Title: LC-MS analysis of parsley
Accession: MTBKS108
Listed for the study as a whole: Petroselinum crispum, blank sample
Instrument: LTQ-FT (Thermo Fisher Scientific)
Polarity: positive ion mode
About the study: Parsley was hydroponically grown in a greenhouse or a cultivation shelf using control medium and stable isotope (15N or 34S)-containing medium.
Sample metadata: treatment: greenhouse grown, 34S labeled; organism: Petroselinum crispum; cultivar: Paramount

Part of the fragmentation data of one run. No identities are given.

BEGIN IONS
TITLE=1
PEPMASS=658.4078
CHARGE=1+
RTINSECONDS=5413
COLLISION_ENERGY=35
517.3836 100
640.4189 72
END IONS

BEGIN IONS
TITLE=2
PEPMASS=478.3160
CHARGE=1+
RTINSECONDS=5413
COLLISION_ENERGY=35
211.1418 8
248.9986 10
263.1787 8
278.8553 7
285.2018 8
308.3661 9
336.3339 7
378.1322 10
418.2752 10
419.2658 8
443.6995 12
448.4053 15
459.9182 24
460.8517 100
END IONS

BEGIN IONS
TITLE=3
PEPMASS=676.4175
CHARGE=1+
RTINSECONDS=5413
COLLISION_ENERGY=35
296.2950 41
313.0539 51
413.1869 30
435.4970 36
473.7074 33
511.7589 53
530.6273 26
537.6425 25
630.0236 30
630.8454 36
641.6012 76
653.2048 46
658.0711 87
658.8860 100
END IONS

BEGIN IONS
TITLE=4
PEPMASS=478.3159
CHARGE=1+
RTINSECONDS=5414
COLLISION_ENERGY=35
185.0739 6
240.0933 7
251.0413 4
265.2008 4
279.1792 3
282.0498 4
411.4044 4
425.4974 4
442.1953 8
444.4523 7
456.1915 5
460.2575 51
460.9923 100
END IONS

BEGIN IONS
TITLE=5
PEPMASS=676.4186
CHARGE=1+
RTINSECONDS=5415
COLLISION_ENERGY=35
201.9562 32
225.0410 24
226.7796 28
253.1898 22
319.0804 23
326.9815 50
507.5590 35
532.5133 20
567.4678 25
576.4431 20
623.0474 20
640.5630 19
657.8909 100
658.5593 36
END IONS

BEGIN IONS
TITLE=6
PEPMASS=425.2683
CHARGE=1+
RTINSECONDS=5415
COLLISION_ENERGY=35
235.0646 7
265.0643 7
267.0288 8
280.9562 9
323.2117 16
327.3577 9
365.2854 34
367.0377 14
379.2011 16
380.7182 13
381.4241 8
383.4051 7
406.3482 14
407.3527 100
END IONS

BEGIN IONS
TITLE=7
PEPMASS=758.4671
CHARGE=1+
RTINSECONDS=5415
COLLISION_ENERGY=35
462.3550 100
471.4268 24
481.2863 67
519.5663 68
530.2805 59
544.2728 35
548.3105 40
562.2805 32
597.6582 28
624.4726 26
692.3502 38
699.6142 25
740.7356 40
741.4172 55
END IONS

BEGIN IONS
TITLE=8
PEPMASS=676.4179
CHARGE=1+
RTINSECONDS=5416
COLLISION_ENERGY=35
345.1904 73
369.2586 54
422.7510 88
490.3249 71
504.1996 50
535.5600 93
584.1780 48
588.3480 47
630.0864 94
640.8342 49
644.4260 74
657.6083 94
658.4970 100
659.4913 73
END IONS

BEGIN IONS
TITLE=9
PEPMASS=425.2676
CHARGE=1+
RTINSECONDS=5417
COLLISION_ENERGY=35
267.1551 7
281.2422 6
291.2339 11
293.0170 7
336.8948 8
363.1184 11
365.3692 13
377.1900 9
379.2000 22
389.4281 18
400.6602 7
407.2654 100
408.3822 13
417.0945 8
END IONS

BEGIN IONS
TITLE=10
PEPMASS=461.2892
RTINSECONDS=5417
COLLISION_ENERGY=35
193.0562 22
197.0498 10
207.1949 13
243.1602 15
254.9647 31
260.9779 9
279.2411 74
297.0211 78
333.2605 10
348.9001 9
351.2334 16
387.0616 9
403.3713 22
443.3914 100
END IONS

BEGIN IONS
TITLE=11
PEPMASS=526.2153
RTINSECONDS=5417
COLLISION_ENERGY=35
190.8146 22
321.1049 28
322.1854 18
373.1919 27
380.3104 33
420.8557 20
449.0772 19
452.1443 21
466.1103 44
468.0258 22
481.5662 43
507.3516 35
508.5486 100
509.3053 88
END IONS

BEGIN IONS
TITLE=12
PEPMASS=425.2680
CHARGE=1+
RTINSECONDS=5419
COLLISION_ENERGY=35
171.0950 9
181.1878 8
213.0694 6
249.2531 8
269.1306 9
293.3391 8
323.1415 8
353.1029 10
363.0049 10
365.2855 34
367.2304 11
380.7416 12
384.0190 11
407.3518 100
END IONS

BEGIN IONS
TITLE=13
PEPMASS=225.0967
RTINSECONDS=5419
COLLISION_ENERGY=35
100.0150 7
104.9700 8
123.0588 9
147.0151 8
165.0770 6
169.0990 12
179.0851 14
182.8833 36
183.9747 99
189.0560 17
197.1396 18
207.0601 100
208.0522 7
209.0700 12
END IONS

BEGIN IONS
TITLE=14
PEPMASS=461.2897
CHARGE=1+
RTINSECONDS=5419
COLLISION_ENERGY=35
192.9559 22
197.8246 23
207.0522 38
255.2205 22
261.2316 37
279.1625 100
297.1160 39
325.1571 21
327.2365 27
369.4208 19
387.3081 32
415.4110 55
425.2895 22
443.1824 97
END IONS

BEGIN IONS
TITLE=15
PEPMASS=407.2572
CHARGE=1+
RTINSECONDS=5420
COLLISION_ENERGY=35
169.0440 21
211.0339 37
221.1351 31
223.2348 17
239.1679 76
247.0262 21
265.1662 21
275.0700 18
297.1343 21
298.1992 35
301.1574 22
349.2872 30
379.2397 17
389.2572 100
END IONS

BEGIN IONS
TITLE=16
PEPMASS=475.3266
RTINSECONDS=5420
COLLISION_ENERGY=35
201.0215 4
257.2647 4
271.1492 11
311.2381 3
313.3572 100
341.2711 8
383.2121 4
385.4025 5
393.4355 4
419.2722 7
439.3255 9
457.2378 33
END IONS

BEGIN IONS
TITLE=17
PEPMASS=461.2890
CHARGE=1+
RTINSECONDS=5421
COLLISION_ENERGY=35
146.9433 22
193.0229 52
207.0671 51
254.9069 24
269.1991 18
279.1786 54
297.0255 77
320.2224 27
329.2165 37
349.3467 17
351.3677 27
401.4622 15
427.5135 18
443.3762 100
END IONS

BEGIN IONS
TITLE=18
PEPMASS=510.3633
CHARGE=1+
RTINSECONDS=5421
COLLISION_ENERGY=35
239.2247 27
337.3554 31
353.1497 25
409.4904 16
419.3224 17
423.4345 45
437.2563 20
451.4321 22
453.0271 27
465.5063 39
475.1450 17
492.5767 35
493.2956 100
494.1492 49
END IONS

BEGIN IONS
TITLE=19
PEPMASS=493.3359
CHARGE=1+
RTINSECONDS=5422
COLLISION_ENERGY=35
221.2772 21
271.1709 26
279.1527 17
285.0149 17
297.1576 20
329.2885 25
377.2180 17
398.3304 18
432.3624 19
433.7067 20
434.8820 42
447.3626 19
457.9984 25
475.4214 100
END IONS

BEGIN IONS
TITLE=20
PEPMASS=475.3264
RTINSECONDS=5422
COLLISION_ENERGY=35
239.0231 3
271.0766 11
313.3655 100
341.1996 7
419.0292 7
439.1384 6
457.3061 25
END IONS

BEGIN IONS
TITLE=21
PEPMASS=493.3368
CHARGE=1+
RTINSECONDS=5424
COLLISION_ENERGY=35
213.0555 24
243.0573 37
307.3754 23
321.3818 44
393.4164 25
419.1076 49
433.4320 52
444.7937 28
461.3744 29
468.0840 26
475.3678 100
476.3470 30
477.2135 37
484.4844 28
END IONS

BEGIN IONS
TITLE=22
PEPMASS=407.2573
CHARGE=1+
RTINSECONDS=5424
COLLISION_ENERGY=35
157.1558 15
169.0702 20
181.0735 17
209.1217 20
211.1761 25
239.2124 64
275.1941 30
298.1412 65
299.2818 15
307.2222 21
331.2264 26
363.3635 16
365.2648 17
389.1917 100
END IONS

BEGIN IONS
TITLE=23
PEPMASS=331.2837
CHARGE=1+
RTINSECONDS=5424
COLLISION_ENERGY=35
229.0351 4
313.1827 100
END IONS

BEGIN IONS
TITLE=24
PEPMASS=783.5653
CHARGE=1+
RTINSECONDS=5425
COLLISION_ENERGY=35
379.1826 47
503.5103 100
517.3259 33
521.5169 49
535.1008 34
561.2600 27
577.9525 37
610.5997 28
621.4374 34
633.8854 24
637.5748 53
675.1539 34
751.0358 35
765.6383 60
END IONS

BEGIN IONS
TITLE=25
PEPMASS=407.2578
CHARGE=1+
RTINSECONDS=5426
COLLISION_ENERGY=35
181.0750 27
211.1724 34
221.1726 31
239.0469 99
247.2309 27
265.1788 27
275.1282 32
298.1999 63
299.1334 29
331.2087 26
347.2933 25
349.2846 34
379.3986 33
389.2948 100
END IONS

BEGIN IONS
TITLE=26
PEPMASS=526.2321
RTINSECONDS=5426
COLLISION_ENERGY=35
207.1813 31
250.9327 36
282.1279 62
331.3967 23
367.2255 37
405.3842 24
431.2647 56
463.1777 35
476.8308 69
477.4742 28
480.7764 82
507.2712 63
508.0240 100
509.1941 35
END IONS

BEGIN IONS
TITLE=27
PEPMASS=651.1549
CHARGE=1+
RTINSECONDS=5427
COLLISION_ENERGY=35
271.0515 100
272.0363 88
403.2154 4
434.0486 4
518.9600 16
520.1682 92
566.1343 4
593.6981 3
606.2447 3
633.3279 7
634.3277 4
END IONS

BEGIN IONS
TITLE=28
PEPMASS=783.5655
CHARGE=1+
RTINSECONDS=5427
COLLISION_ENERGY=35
234.8049 21
300.9523 27
455.1061 19
469.3215 30
503.4104 100
517.2656 19
521.3764 52
600.6708 20
622.1989 19
626.9048 24
687.4543 21
729.2028 19
748.2621 24
765.5286 32
END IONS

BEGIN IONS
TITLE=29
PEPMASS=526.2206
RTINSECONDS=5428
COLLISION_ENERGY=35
207.1870 18
265.0472 19
314.6667 19
326.2837 17
338.0031 16
357.2961 20
364.2337 17
366.1692 30
445.5042 14
447.5449 16
459.4495 16
490.2846 18
507.7540 100
508.6071 60
END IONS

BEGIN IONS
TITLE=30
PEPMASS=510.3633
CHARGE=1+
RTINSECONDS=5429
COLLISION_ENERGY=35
190.9362 36
263.1880 19
295.3009 19
329.2405 25
381.2867 34
389.3873 37
409.3307 22
451.3292 24
455.6592 71
475.4272 26
480.0432 38
493.3195 100
493.9785 19
502.4239 25
END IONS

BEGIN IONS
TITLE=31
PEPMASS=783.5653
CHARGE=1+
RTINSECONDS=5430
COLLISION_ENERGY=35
312.3567 26
439.1763 26
503.2579 86
505.9157 40
521.3008 39
551.0809 36
563.3970 30
594.5822 24
603.4517 29
605.2375 26
620.1801 23
747.6384 25
765.2729 100
765.9833 26
END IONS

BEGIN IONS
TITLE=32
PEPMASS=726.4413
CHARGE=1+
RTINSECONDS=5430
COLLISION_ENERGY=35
283.1967 6
307.1870 6
419.2644 7
461.5154 6
485.5381 9
489.3910 6
511.4520 20
529.2930 100
547.2772 12
605.4730 7
673.3778 19
691.3036 16
694.5308 6
708.5859 17
END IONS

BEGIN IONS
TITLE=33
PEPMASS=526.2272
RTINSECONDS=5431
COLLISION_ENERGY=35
315.0966 34
327.2465 49
334.2393 22
407.4068 29
433.4917 18
435.9044 34
465.1973 21
477.5197 29
480.5559 28
485.0266 25
491.2855 19
494.5465 23
508.2366 100
509.2056 49
END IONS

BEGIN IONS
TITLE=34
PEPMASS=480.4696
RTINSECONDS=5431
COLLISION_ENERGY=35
187.1609 13
195.1865 16
238.8460 14
262.8507 18
283.0797 22
286.2887 21
422.2296 26
434.0634 19
439.3213 18
450.4079 33
462.2771 100
463.0451 82
466.4185 16
471.3388 34
END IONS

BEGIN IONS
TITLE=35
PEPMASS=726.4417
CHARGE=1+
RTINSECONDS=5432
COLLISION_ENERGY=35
427.2380 6
441.1880 6
461.2558 23
493.5153 6
511.3713 56
529.3828 100
547.4264 16
605.5008 7
652.4506 8
673.3860 17
691.3011 24
694.6820 11
707.6961 6
709.5663 9
END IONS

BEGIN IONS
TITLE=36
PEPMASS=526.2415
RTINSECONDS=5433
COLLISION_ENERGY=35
215.2514 60
289.1705 62
353.2019 55
354.4311 85
374.2620 100
375.8721 91
387.0028 85
407.3239 74
424.2257 60
438.2102 90
441.9794 59
466.1941 80
480.3157 85
507.9510 84
END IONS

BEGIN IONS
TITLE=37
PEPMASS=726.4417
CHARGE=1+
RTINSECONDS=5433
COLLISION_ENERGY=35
414.2505 16
415.4923 15
426.9014 15
529.4185 47
530.3398 100
581.1620 14
597.1100 14
635.5505 20
669.4246 16
674.3648 16
691.9965 20
692.6542 18
709.2535 47
710.2265 20
END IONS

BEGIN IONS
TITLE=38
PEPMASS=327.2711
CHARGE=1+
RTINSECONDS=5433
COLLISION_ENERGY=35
174.8886 3
197.0718 4
209.1063 4
215.2370 3
250.8134 12
252.9862 22
255.2141 12
284.2719 4
287.1441 4
296.9406 5
301.2719 6
311.1561 100
END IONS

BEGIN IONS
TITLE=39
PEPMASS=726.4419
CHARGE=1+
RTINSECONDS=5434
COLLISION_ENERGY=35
297.2824 13
307.3610 15
461.3232 15
501.3562 16
511.3336 32
529.2707 100
547.3774 20
569.3633 7
638.4543 6
673.4459 8
690.8143 19
691.5793 10
707.9150 12
709.3127 7
END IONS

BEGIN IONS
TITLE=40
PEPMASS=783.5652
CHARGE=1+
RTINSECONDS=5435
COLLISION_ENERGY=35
248.2646 19
446.6794 38
521.4834 20
529.5681 22
535.6085 18
540.3977 23
595.4374 25
599.5963 27
603.8381 20
604.5904 38
622.5390 51
724.2133 24
748.2673 61
766.5001 100
END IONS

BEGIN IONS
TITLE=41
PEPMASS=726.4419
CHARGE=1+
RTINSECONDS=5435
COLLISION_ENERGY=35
293.1042 15
365.1935 13
420.2449 19
451.2437 12
455.3887 22
462.3629 21
481.2366 12
512.3012 17
529.2392 13
530.3271 100
600.4023 12
674.4424 15
692.4149 29
709.7896 23
END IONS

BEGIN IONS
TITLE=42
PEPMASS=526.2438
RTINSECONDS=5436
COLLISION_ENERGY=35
277.1526 28
327.2516 41
334.3397 34
354.6699 82
388.1178 35
389.4678 25
438.3581 32
463.3619 39
468.5430 34
480.2317 23
491.3197 40
497.0710 36
507.8122 100
508.9152 63
END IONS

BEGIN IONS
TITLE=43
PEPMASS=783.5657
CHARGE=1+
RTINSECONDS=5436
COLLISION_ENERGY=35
375.3810 29
450.2791 57
504.5284 79
509.3389 44
521.5458 29
522.4148 33
555.1981 32
587.2202 26
597.4622 31
622.3724 24
748.3569 61
765.6623 53
766.5541 100
767.7560 30
END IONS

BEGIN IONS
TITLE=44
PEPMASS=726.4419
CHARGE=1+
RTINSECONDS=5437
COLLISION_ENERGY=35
297.0469 9
320.0848 7
327.3164 7
512.4974 15
529.3634 29
530.4539 100
547.3536 8
548.5191 11
639.2455 8
674.6035 17
691.7630 12
692.5425 21
709.1981 16
710.5816 12
END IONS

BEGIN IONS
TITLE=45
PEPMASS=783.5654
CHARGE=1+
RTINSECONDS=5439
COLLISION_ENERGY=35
459.4484 44
503.1121 24
504.4490 48
508.7709 23
512.6106 29
594.5211 32
609.8379 32
622.4597 100
716.7685 28
722.3997 29
748.7946 37
756.7067 31
766.1668 91
767.7438 34
END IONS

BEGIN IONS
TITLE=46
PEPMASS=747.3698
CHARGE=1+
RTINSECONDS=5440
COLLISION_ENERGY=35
285.1495 42
367.2208 42
405.1935 46
483.3289 52
503.2827 60
507.1895 76
531.3320 69
557.2729 40
629.2784 53
689.5728 83
701.0728 68
710.7674 46
717.3828 49
729.5196 100
END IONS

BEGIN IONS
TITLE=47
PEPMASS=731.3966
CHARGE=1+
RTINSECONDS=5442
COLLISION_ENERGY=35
481.2048 26
491.2697 100
END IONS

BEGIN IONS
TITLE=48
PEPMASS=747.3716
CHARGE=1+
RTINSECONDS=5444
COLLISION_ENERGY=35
362.2085 58
369.2030 27
466.1562 22
467.4426 25
507.4314 21
527.2460 71
549.3038 43
557.3782 34
574.4515 34
643.2116 33
659.4866 21
674.7692 25
687.3796 34
729.3054 100
END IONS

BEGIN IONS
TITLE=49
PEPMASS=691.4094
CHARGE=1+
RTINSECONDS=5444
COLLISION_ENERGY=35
227.1104 4
257.2127 10
303.1370 5
357.2140 88
359.2181 4
419.4077 6
461.3499 6
485.5052 4
491.3212 5
511.4579 34
527.1520 4
529.3686 100
655.3777 15
673.2845 40
END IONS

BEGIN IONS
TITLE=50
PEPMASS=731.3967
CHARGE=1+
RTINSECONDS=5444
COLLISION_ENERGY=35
481.2729 28
491.2830 100
492.3909 4
END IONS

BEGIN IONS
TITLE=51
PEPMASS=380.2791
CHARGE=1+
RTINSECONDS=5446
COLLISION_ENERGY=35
188.8099 12
207.1974 17
217.1598 12
235.1248 96
236.1753 16
262.2371 30
268.9462 14
280.0246 89
285.9934 16
310.0822 10
318.1485 13
334.3482 18
362.3191 100
363.2572 41
END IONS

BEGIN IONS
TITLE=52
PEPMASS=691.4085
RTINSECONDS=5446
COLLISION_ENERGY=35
249.1314 4
257.1348 6
357.1916 100
419.4058 7
511.3602 18
529.4540 75
637.5599 5
655.3329 11
672.5030 4
673.4929 29
END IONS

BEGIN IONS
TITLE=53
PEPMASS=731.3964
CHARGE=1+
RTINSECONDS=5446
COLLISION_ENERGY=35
481.2692 27
491.3435 100
END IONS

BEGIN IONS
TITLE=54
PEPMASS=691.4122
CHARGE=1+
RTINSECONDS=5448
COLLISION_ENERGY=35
257.1746 6
357.2178 100
463.4867 3
501.4311 6
503.5527 4
511.4841 8
529.4250 48
545.3587 4
547.3434 5
587.3996 3
590.9117 3
655.3193 6
672.5143 3
673.4081 18
END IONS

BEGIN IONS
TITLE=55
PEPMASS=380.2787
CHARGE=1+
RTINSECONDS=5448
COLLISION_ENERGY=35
189.1495 46
207.1187 38
217.2180 25
234.9886 57
247.9170 13
254.3043 6
262.2918 8
277.2486 6
280.1314 73
310.2621 13
323.2418 12
352.2419 14
362.2981 100
363.2127 20
END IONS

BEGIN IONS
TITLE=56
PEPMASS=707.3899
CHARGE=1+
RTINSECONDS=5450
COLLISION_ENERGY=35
435.5264 15
455.1629 23
491.9958 11
493.2637 100
494.3683 20
545.5489 20
577.6870 12
581.3413 22
595.5080 48
605.0953 17
647.6464 18
665.9881 11
671.1915 38
689.5312 19
END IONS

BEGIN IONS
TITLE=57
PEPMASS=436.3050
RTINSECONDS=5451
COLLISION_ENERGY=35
195.2299 9
254.2594 15
301.9361 11
324.4031 13
373.0652 13
378.4539 10
390.4397 21
395.0466 13
399.9331 9
401.4833 8
405.2723 12
406.0233 12
418.3087 100
419.4843 29
END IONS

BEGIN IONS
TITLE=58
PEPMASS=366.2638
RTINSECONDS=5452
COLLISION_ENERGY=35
189.1273 15
207.2096 20
217.1471 21
226.1204 10
235.0018 86
247.8700 8
266.0081 81
272.1664 16
305.1882 10
324.1113 8
347.4243 20
348.2888 100
349.1080 20
351.1841 8
END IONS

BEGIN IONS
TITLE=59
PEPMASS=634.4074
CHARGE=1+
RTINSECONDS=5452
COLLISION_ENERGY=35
282.2122 10
313.3529 19
407.3709 6
493.4524 100
591.2299 18
616.4128 57
END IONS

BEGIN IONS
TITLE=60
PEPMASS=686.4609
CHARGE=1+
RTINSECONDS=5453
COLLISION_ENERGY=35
237.1409 19
283.1740 20
341.1015 18
353.9075 33
384.2053 54
411.2921 17
426.6586 28
452.1281 30
574.2388 20
577.3396 25
596.1905 45
629.5075 29
668.4533 100
669.3303 31
END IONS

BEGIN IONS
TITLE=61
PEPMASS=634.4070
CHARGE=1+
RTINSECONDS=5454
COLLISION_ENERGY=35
237.0937 3
313.2473 19
407.1727 7
493.3648 100
591.2961 15
616.4786 60
END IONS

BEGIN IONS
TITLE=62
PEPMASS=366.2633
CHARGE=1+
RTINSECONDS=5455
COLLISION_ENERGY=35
189.1689 22
207.1706 15
217.1696 32
235.1420 45
237.0760 8
248.1002 4
254.2584 6
266.0206 49
291.1496 6
323.1563 5
330.2939 7
348.3093 100
351.3379 5
356.9229 11
END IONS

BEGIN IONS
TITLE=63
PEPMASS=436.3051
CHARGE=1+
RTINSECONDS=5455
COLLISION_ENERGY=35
222.8648 10
228.1131 15
236.1164 11
275.3150 19
306.7199 11
314.9437 12
325.1994 18
329.8086 10
374.0941 18
400.7262 17
405.2010 15
418.3259 100
419.3555 38
427.1355 38
END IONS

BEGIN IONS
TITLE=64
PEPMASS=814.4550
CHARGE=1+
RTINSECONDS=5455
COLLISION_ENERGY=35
634.3493 19
652.3306 100
796.2877 3
END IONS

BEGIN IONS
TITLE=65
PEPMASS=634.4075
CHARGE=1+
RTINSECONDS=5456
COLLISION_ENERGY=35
493.3675 100
591.2769 15
616.4788 56
END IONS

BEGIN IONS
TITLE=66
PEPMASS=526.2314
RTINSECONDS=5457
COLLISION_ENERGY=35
214.0286 19
242.1402 24
312.3637 26
313.6949 21
339.9528 47
362.4212 18
367.2033 21
398.3152 35
445.3425 19
463.0456 31
465.2202 25
481.3926 75
503.5408 19
507.7693 100
END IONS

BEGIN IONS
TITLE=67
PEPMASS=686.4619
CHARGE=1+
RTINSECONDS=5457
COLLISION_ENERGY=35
207.0418 23
457.4771 34
472.4644 25
473.0884 30
529.1566 16
540.7968 26
555.8755 23
595.9146 18
608.0428 18
626.0607 44
628.5305 43
667.5786 84
668.6772 100
669.6204 35
END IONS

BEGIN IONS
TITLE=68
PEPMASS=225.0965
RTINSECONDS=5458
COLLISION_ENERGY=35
105.0056 12
143.0480 6
147.0232 10
164.8878 13
167.1020 6
168.9682 6
179.1654 14
181.0880 10
183.0312 29
183.9510 100
189.1403 10
197.1927 17
207.0357 83
209.1454 15
END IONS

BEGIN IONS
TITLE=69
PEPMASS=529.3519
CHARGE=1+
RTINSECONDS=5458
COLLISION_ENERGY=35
195.1626 3
209.1430 4
223.0871 19
297.1422 4
357.3147 4
409.4433 5
419.3153 6
437.4387 20
455.3554 9
471.4377 3
473.1512 3
493.2574 7
501.3295 3
511.3410 100
END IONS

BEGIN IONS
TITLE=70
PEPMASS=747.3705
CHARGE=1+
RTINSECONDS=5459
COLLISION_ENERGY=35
449.2871 30
475.4166 27
497.4991 38
507.1082 100
511.4110 35
519.4702 56
579.6060 32
584.6685 32
629.6618 35
679.0978 31
679.7294 52
700.8729 31
728.9006 54
737.7687 44
END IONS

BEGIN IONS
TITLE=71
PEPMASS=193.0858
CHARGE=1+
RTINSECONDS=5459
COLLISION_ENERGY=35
107.0552 6
135.0107 25
160.9858 40
163.0379 56
164.9899 100
END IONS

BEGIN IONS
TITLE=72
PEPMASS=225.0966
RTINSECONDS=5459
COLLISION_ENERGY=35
104.9353 11
138.9671 9
147.0131 11
155.1139 8
161.1388 7
165.0541 9
169.0393 13
182.9862 39
183.9470 100
188.9455 18
197.0956 17
206.9879 87
208.1302 11
209.1180 23
END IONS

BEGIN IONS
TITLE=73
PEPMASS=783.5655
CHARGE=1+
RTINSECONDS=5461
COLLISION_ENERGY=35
425.3274 14
478.3150 13
503.4275 29
521.4708 28
583.3893 16
621.5237 48
651.4523 13
652.9891 24
683.6529 13
701.4149 22
707.5860 15
711.8895 17
747.3345 71
765.3269 100
END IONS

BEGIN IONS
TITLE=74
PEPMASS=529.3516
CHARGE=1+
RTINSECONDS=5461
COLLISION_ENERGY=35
171.0378 4
223.1628 26
283.1541 6
301.2634 8
357.3043 7
401.4114 8
413.3435 4
419.4136 24
437.3371 25
455.4213 16
473.2933 8
493.5181 9
501.2997 6
511.3645 100
END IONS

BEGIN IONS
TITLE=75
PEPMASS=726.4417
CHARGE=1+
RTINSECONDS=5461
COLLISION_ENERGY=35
297.1809 27
354.1298 26
435.1745 28
460.5361 34
512.8331 59
513.5114 36
514.1409 25
529.4063 43
530.2813 56
531.4293 98
608.9818 38
692.4618 43
693.5309 34
710.4191 100
END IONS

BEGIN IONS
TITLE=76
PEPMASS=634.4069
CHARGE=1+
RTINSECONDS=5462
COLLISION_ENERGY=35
282.3052 5
283.3507 6
313.3838 12
314.3162 11
408.3340 3
493.4363 13
494.3729 100
591.5820 3
592.2502 12
617.3959 57
END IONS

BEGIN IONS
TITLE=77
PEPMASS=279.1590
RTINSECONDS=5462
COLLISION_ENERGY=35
94.9820 15
149.0728 12
166.9428 21
191.0863 17
195.1547 56
219.0876 18
221.2257 23
233.2311 13
234.8889 37
235.9879 11
237.1931 14
243.1729 18
260.0460 11
261.2174 100
END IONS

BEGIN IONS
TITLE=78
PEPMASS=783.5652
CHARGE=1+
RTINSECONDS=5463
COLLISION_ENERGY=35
433.6845 19
449.1772 45
503.2123 31
515.2227 42
569.6331 24
599.8886 24
611.4310 22
620.4149 33
621.4763 41
663.5794 37
729.1113 26
730.3340 23
747.5015 97
765.3890 100
END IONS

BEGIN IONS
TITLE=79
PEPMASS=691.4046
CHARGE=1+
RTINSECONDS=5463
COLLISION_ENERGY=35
357.2708 25
437.3981 3
441.3497 4
461.4055 5
501.5014 7
511.3739 22
529.3887 100
547.2900 5
587.4288 4
655.3075 12
672.8216 12
673.4965 39
END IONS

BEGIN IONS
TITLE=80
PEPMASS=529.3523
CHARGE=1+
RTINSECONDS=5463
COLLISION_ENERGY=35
187.1521 5
223.1852 24
227.1003 6
297.2037 5
301.1855 7
335.2073 5
401.2925 6
419.3881 17
437.4359 30
455.3380 18
473.3695 5
485.3237 5
493.3087 13
511.3896 100
END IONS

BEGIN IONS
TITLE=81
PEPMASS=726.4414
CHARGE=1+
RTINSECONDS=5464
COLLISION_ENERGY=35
205.0328 16
398.2336 25
405.3315 17
467.3817 18
475.2634 16
498.4031 16
500.4784 19
511.4545 25
513.2805 43
531.3865 100
675.3900 36
676.0739 22
693.0486 44
710.5198 34
END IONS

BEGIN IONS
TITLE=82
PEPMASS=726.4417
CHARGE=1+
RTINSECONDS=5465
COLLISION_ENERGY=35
297.1525 8
307.3423 4
419.3583 5
437.4962 5
461.2875 20
501.2953 4
511.4257 24
529.4455 100
547.2762 14
673.3526 15
690.9854 12
691.6163 6
707.5071 4
END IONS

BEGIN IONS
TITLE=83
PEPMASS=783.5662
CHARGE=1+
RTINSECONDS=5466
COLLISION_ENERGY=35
421.2970 25
463.2165 25
521.1074 42
528.6921 21
535.4742 23
549.5894 31
583.7118 27
614.0591 23
621.4921 43
663.4867 27
679.2360 24
747.4754 100
765.4034 64
766.3223 44
END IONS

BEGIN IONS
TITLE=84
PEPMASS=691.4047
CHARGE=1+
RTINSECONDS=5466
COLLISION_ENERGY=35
307.0875 4
357.1362 16
419.5135 6
441.2972 6
461.4220 7
501.3796 8
503.2830 4
511.5000 38
519.3368 5
529.4852 100
547.1782 8
637.5401 5
655.4207 21
673.3835 49
END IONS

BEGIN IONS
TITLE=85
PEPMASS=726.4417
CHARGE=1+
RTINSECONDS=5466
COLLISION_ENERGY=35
233.1397 13
350.3288 16
423.1367 16
434.3647 18
469.2260 16
511.4381 14
513.1338 38
531.1755 100
531.7972 18
549.4175 25
599.8860 16
693.0074 28
709.8605 45
711.6363 18
END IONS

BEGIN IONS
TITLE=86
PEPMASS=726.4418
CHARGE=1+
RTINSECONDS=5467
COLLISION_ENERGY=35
297.2578 5
307.3012 5
369.3206 3
437.4628 4
461.4318 12
493.5251 4
501.5477 4
511.4613 32
529.3355 100
547.2725 10
605.4057 6
673.2875 16
691.3196 10
707.5369 4
END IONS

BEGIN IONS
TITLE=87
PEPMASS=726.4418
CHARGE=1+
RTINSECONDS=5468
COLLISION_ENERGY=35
297.1364 8
414.0490 8
421.6707 8
462.3881 10
511.9309 12
512.6178 12
528.7508 9
529.4877 12
530.4308 100
535.5331 8
539.5931 8
674.5543 9
692.1699 7
709.8502 8
END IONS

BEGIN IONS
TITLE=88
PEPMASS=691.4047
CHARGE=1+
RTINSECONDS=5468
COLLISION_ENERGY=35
357.2615 11
419.3918 7
437.3041 4
441.2453 4
461.2983 6
501.4404 7
511.2770 28
527.3588 4
529.3394 100
531.5150 3
547.3984 8
637.4652 7
655.4399 13
673.3833 43
END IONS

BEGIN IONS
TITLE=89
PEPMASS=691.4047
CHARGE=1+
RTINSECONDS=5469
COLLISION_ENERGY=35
456.2586 7
502.4505 11
511.5684 13
512.4565 34
528.7049 16
529.4805 50
530.4397 100
547.3554 8
548.2787 7
638.4316 8
655.2910 9
656.2748 13
673.3253 12
674.4444 64
END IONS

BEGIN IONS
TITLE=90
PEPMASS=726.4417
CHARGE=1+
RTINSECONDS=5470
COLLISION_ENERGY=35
297.2177 7
307.2580 5
419.4025 5
461.3586 8
493.4288 3
501.3246 4
511.3917 23
529.3896 100
547.1988 8
605.2728 4
673.4133 10
691.0440 7
691.6558 7
END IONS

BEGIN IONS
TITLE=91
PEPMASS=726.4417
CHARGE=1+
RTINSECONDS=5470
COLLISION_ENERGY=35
253.1769 11
285.2260 11
379.2891 17
437.0985 17
461.4473 14
462.4067 14
512.4204 50
513.3687 15
529.2422 71
530.3743 100
540.2798 11
548.5056 13
586.6208 11
692.2282 28
END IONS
